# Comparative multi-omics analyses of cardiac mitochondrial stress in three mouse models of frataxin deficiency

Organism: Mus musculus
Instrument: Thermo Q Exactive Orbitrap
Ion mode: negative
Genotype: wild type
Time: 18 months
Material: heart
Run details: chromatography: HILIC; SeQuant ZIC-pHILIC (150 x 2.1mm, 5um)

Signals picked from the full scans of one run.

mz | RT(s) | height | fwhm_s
456.846 | 789 | 2.8e4 | 18
333.027 | 789 | 2.7e4 | 6
123.045 | 789 | 2.2e4 | 26
238.977 | 791 | 1.9e5 | 14
237.981 | 791 | 7.3e4 | 13
342.558 | 791 | 6.2e4 | 14
352.926 | 791 | 2.5e4 | 10
73.971 | 791 | 2.0e4 | 27
492.891 | 791 | 2.0e4 | 8
241.012 | 792 | 7.6e4 | 14
351.037 | 792 | 3.4e4 | 13
232.939 | 793 | 1.0e5 | 13
372.932 | 793 | 6.9e4 | 9
154.015 | 793 | 6.5e4 | 386
168.030 | 793 | 5.2e4 | 372
470.909 | 793 | 4.7e4 | 10
154.996 | 793 | 4.2e4 | 9
132.643 | 793 | 3.8e4 | 11
177.032 | 793 | 3.5e4 | 32
131.054 | 793 | 3.2e4 | 38
165.067 | 793 | 2.8e4 | 136
125.900 | 793 | 2.8e4 | 22
159.102 | 793 | 2.6e4 | 33
72.993 | 794 | 1.4e5 | 23
350.950 | 794 | 1.3e5 | 9
349.022 | 794 | 7.8e4 | 14
215.017 | 794 | 7.6e4 | 6
267.036 | 794 | 6.1e4 | 10
161.006 | 794 | 4.1e4 | 4
155.035 | 794 | 3.9e4 | 91
139.040 | 794 | 3.6e4 | 326
150.056 | 794 | 3.4e4 | 329
185.045 | 794 | 2.6e4 | 17
289.018 | 796 | 1.8e5 | 8
290.981 | 796 | 1.4e5 | 10
266.968 | 796 | 5.6e4 | 15
464.946 | 796 | 4.4e4 | 8
677.963 | 796 | 2.4e4 | 6
120.035 | 796 | 2.3e4 | 28
133.022 | 797 | 1.9e5 | 11
133.004 | 797 | 1.3e5 | 10
127.003 | 797 | 6.8e4 | 9
579.987 | 797 | 4.9e4 | 9
482.009 | 797 | 3.8e4 | 14
460.028 | 798 | 1.5e5 | 11
574.935 | 798 | 4.0e4 | 10
129.970 | 798 | 2.6e4 | 27
114.971 | 798 | 2.6e4 | 19
97.029 | 798 | 2.3e4 | 10
162.020 | 800 | 1.4e5 | 460
401.030 | 800 | 5.2e4 | 10
150.020 | 800 | 5.0e4 | 373
111.971 | 800 | 4.8e4 | 19
685.006 | 800 | 2.0e4 | 13
316.954 | 801 | 8.7e4 | 24
303.012 | 801 | 8.1e4 | 14
115.008 | 801 | 6.2e4 | 13
476.958 | 801 | 6.1e4 | 13
558.004 | 801 | 2.1e4 | 8
393.044 | 802 | 1.9e5 | 11
535.037 | 802 | 1.2e5 | 11
454.976 | 802 | 9.4e4 | 13
378.981 | 802 | 8.1e4 | 15
622.080 | 802 | 7.1e4 | 11
341.025 | 802 | 6.0e4 | 14
429.020 | 802 | 6.0e4 | 9
869.045 | 802 | 5.5e4 | 10
384.033 | 802 | 3.3e4 | 10
114.998 | 802 | 2.7e4 | 11
293.176 | 802 | 1.9e4 | 6
358.948 | 803 | 1.3e5 | 11
236.988 | 803 | 8.0e4 | 27
281.464 | 803 | 4.1e4 | 13
314.965 | 803 | 3.4e4 | 14
496.933 | 803 | 2.9e4 | 9
130.042 | 803 | 2.8e4 | 113
315.958 | 803 | 2.8e4 | 14
235.992 | 803 | 2.7e4 | 9
257.007 | 803 | 2.5e4 | 9
541.034 | 803 | 2.3e4 | 6
112.988 | 803 | 2.2e4 | 110
118.005 | 803 | 2.1e4 | 20
294.484 | 805 | 1.2e5 | 15
787.999 | 805 | 8.4e4 | 10
212.980 | 805 | 7.1e4 | 11
182.997 | 805 | 3.5e4 | 11
152.072 | 805 | 2.9e4 | 49
587.030 | 805 | 2.3e4 | 10
112.955 | 805 | 2.3e4 | 30
111.028 | 805 | 1.9e4 | 35
766.018 | 806 | 1.8e5 | 11
234.942 | 806 | 5.2e4 | 16
199.001 | 806 | 5.1e4 | 11
536.068 | 806 | 5.1e4 | 11
321.481 | 806 | 3.3e4 | 6
177.004 | 806 | 3.2e4 | 14
393.491 | 806 | 3.2e4 | 10
155.071 | 806 | 2.9e4 | 278
528.974 | 806 | 2.8e4 | 21
197.007 | 806 | 2.7e4 | 7
